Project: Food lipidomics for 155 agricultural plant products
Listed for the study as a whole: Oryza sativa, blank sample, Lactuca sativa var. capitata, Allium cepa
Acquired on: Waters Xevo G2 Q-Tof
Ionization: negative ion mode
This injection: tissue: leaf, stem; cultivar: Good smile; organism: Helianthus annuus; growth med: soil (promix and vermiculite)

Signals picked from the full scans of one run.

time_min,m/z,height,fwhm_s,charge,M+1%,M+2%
10.41,952.513,2.4e2,6,-,-,-
10.41,195.813,2.3e2,3,-,-,-
10.41,691.440,3.9e2,2,-,-,-
10.41,112.998,1.7e2,3,-,-,-
10.42,694.462,5.1e2,6,-,-,-
10.42,696.472,4.0e2,5,-,-,-
10.42,937.545,3.0e2,3,-,-,-
10.42,197.811,2.1e2,2,-,-,-
10.42,757.452,1.9e2,1,-,-,-
10.42,106.040,1.5e2,3,-,-,-
10.43,754.425,1.7e2,3,-,-,-
10.45,673.483,4.3e2,3,-,-,-
10.46,699.503,2.7e2,3,-,-,-
10.46,870.622,3.2e2,2,-,-,-
10.46,322.715,2.4e2,1,-,-,-
10.47,669.451,6.4e2,3,-,-,-
10.47,734.455,2.3e2,2,-,-,-
10.47,148.050,1.6e2,2,-,-,-
10.47,1080.918,4.5e2,2,-,-,-
10.47,939.534,1.6e2,3,-,-,-
10.48,142.874,4.4e2,2,-,-,-
10.48,116.932,1.7e2,2,-,-,-
10.49,669.462,4.3e2,2,-,-,-
10.49,144.880,3.8e2,1,-,-,-
10.50,187.943,4.7e2,2,-,-,-
10.51,322.722,2.6e2,3,-,-,-
10.52,937.547,5.2e2,2,-,-,-
10.52,142.884,1.8e2,2,-,-,-
10.52,756.443,1.6e2,2,-,-,-
10.52,139.010,2.0e2,1,-,-,-
10.53,195.814,2.9e2,4,-,-,-
10.53,951.510,1.7e2,3,1,75,-
10.54,939.525,2.3e2,2,-,-,-
10.54,195.809,2.3e2,4,-,-,-
10.54,951.528,1.9e2,2,-,-,-
10.54,146.967,2.0e2,3,-,-,-
10.54,485.285,1.7e2,2,-,-,-
10.55,696.463,4.9e2,1,-,-,-
10.55,694.449,2.1e2,1,-,-,-
10.55,734.452,3.4e2,2,-,-,-
10.55,144.878,2.8e2,4,-,-,-
10.55,219.849,2.7e2,2,-,-,-
10.55,112.997,1.6e2,2,-,-,-
10.56,670.460,3.8e2,2,-,-,-
10.56,691.440,3.5e2,3,-,-,-
10.56,698.496,1.9e2,2,-,-,-
10.57,106.039,4.1e2,2,-,-,-
10.57,793.451,2.5e2,2,-,-,-
10.57,127.048,2.2e2,4,-,-,-
10.58,938.530,3.2e2,1,-,-,-
10.59,694.463,5.3e2,3,-,-,-
10.59,197.811,3.2e2,3,-,-,-
10.59,769.432,2.8e2,2,-,-,-
10.59,124.051,2.7e2,1,-,-,-
10.59,951.515,2.0e2,3,-,-,-
10.60,142.882,2.6e2,4,-,-,-
10.60,939.541,1.7e2,1,-,-,-
10.61,324.967,1.8e2,2,-,-,-
10.61,669.447,6.6e2,2,-,-,-
10.61,123.057,1.7e2,4,-,-,-
10.62,144.881,3.6e2,2,-,-,-
10.62,187.944,3.3e2,3,-,-,-
10.62,756.440,1.8e2,2,-,-,-
10.63,879.861,2.6e2,1,-,-,-
10.63,938.548,2.1e2,2,-,-,-
10.65,694.448,3.8e2,4,-,-,-
10.65,142.881,2.4e2,2,-,-,-
10.66,159.977,2.8e2,2,-,-,-
10.66,691.442,1.8e2,2,-,-,-
10.66,729.411,1.8e2,1,-,-,-
10.67,123.053,2.9e2,2,-,-,-
10.67,320.712,1.7e2,4,-,-,-
10.67,197.809,1.5e2,2,-,-,-
10.67,141.029,1.4e2,1,-,-,-
10.68,158.975,7.4e2,7,-,-,-
10.68,109.039,7.0e2,5,-,-,-
10.68,938.529,2.1e2,1,-,-,-
10.68,124.053,2.0e2,4,-,-,-
10.68,142.886,1.8e2,3,-,-,-
10.68,757.451,1.6e2,1,-,-,-
10.68,754.434,1.5e2,3,-,-,-
10.69,134.035,2.6e2,1,-,-,-
10.69,324.714,1.5e2,2,-,-,-
10.70,320.718,4.0e2,3,-,-,-
10.70,691.423,3.6e2,2,-,-,-
10.70,691.457,4.5e2,2,-,-,-
10.70,485.291,2.0e2,2,-,-,-
10.71,159.982,2.6e2,2,-,-,-
10.71,127.052,1.8e2,3,-,-,-
10.71,672.474,5.6e2,5,-,-,-
10.71,197.805,3.9e2,1,-,-,-
10.71,124.048,2.6e2,2,-,-,-
10.71,106.040,1.8e2,1,-,-,-
10.71,113.003,1.7e2,5,-,-,-
10.71,187.938,1.6e2,2,-,-,-
10.72,937.538,3.4e2,3,-,-,-
10.72,120.059,2.3e2,2,-,-,-
10.72,142.885,2.6e2,1,-,-,-
10.73,144.882,4.0e2,2,-,-,-
10.73,137.036,2.3e2,2,-,-,-
10.73,791.412,1.5e2,3,-,-,-
10.73,245.943,1.5e2,2,-,-,-
10.73,793.440,1.5e2,1,-,-,-
10.73,101.934,1.9e2,2,-,-,-
10.73,148.050,1.7e2,2,-,-,-
10.74,136.050,3.0e2,1,-,-,-
10.74,187.945,1.7e2,2,-,-,-
10.75,694.456,4.1e2,3,-,-,-
10.75,120.018,1.8e2,1,-,-,-
10.75,696.472,4.9e2,5,-,-,-
10.75,322.715,3.8e2,3,-,-,-
10.76,134.036,3.7e2,1,-,-,-
10.76,146.965,1.8e2,1,-,-,-
10.76,756.452,2.1e2,2,-,-,-
10.76,699.500,2.0e2,3,-,-,-
10.77,673.482,3.6e2,3,-,-,-
10.77,938.537,2.8e2,2,-,-,-
10.77,486.280,1.5e2,2,-,-,-
10.78,201.958,2.0e2,3,-,-,-
10.78,150.070,1.8e2,2,-,-,-
10.79,144.882,3.7e2,1,-,-,-
10.79,670.451,2.6e2,3,-,-,-
10.79,430.629,1.7e2,2,-,-,-
10.80,674.487,2.7e2,1,-,-,-
10.80,120.056,1.7e2,3,-,-,-
10.80,939.525,1.9e2,2,-,-,-
10.80,109.043,6.1e2,3,-,-,-
10.81,197.809,1.7e2,3,-,-,-
10.81,106.044,1.5e2,1,-,-,-
10.81,136.051,2.0e2,1,-,-,-
10.82,697.474,4.9e2,3,-,-,-
10.82,691.441,2.9e2,4,-,-,-
10.83,670.466,2.1e2,2,-,-,-
10.83,485.282,1.6e2,2,-,-,-
10.84,694.460,3.4e2,1,-,-,-
10.84,937.528,2.9e2,3,-,-,-
10.84,146.964,1.6e2,3,-,-,-
10.84,231.936,1.5e2,1,-,-,-
10.85,187.941,2.5e2,5,-,-,-
10.85,670.453,3.5e2,2,-,-,-
10.85,159.976,2.0e2,5,-,-,-
10.85,698.488,1.7e2,2,-,-,-
10.86,696.468,5.1e2,6,-,-,-
10.86,109.039,6.4e2,8,-,-,-
10.86,691.430,2.5e2,3,-,-,-
10.87,197.810,3.2e2,1,-,-,-
10.87,122.035,2.0e2,1,-,-,-
10.87,138.020,3.4e2,2,-,-,-
10.88,150.068,2.1e2,2,-,-,-
10.88,139.007,3.9e2,2,-,-,-
10.88,157.936,2.0e2,2,-,-,-
10.89,694.453,5.5e2,3,-,-,-
10.90,180.844,5.8e2,3,-,-,-
10.90,123.053,3.1e2,2,-,-,-
10.90,769.440,2.9e2,2,-,-,-
10.90,124.055,2.8e2,4,-,-,-
10.90,953.533,2.6e2,2,-,-,-
10.90,698.478,1.8e2,2,-,-,-
10.90,756.442,1.6e2,2,-,-,-
10.90,110.040,1.5e2,2,-,-,-
10.91,320.714,3.1e2,2,-,-,-
10.92,672.469,6.5e2,9,-,-,-
10.92,691.437,2.8e2,2,-,-,-
10.93,754.449,1.8e2,2,-,-,-
10.93,937.556,2.2e2,3,-,-,-
10.93,870.637,1.7e2,2,-,-,-
10.94,136.056,2.8e2,2,-,-,-
10.94,134.036,2.0e2,2,-,-,-
10.94,101.934,1.8e2,4,-,-,-
10.94,159.976,2.2e2,2,-,-,-
10.94,106.041,2.2e2,7,-,-,-
10.94,939.550,2.7e2,1,-,-,-
10.94,150.064,1.6e2,2,-,-,-
10.95,697.488,4.7e2,4,-,-,-
10.96,755.438,1.7e2,2,-,-,-
10.96,673.484,4.2e2,2,-,-,-
10.97,693.455,7.0e2,2,-,-,-
10.97,729.422,2.9e2,1,-,-,-
10.97,197.808,2.2e2,1,-,-,-
10.97,219.846,1.6e2,2,-,-,-
10.97,699.481,1.5e2,1,-,-,-
10.97,101.936,2.8e2,2,-,-,-
10.97,791.418,2.6e2,2,-,-,-
10.97,952.525,2.1e2,1,-,-,-
10.98,142.882,3.7e2,2,-,-,-
10.98,697.470,2.8e2,1,-,-,-
10.98,124.055,2.4e2,4,-,-,-
10.98,123.054,2.7e2,1,-,-,-
10.98,734.457,2.4e2,1,-,-,-
10.98,146.962,1.5e2,3,-,-,-
10.99,670.439,3.5e2,1,-,-,-
10.99,159.981,1.6e2,2,-,-,-
10.99,669.452,6.6e2,7,1,31,-
10.99,699.496,1.5e2,2,-,-,-
10.99,938.541,2.3e2,1,-,-,-
11.00,120.057,2.8e2,1,-,-,-
11.00,134.033,2.2e2,2,-,-,-
11.00,286.755,3.3e2,1,-,-,-
11.01,144.882,2.7e2,2,-,-,-
11.01,146.966,1.9e2,2,-,-,-
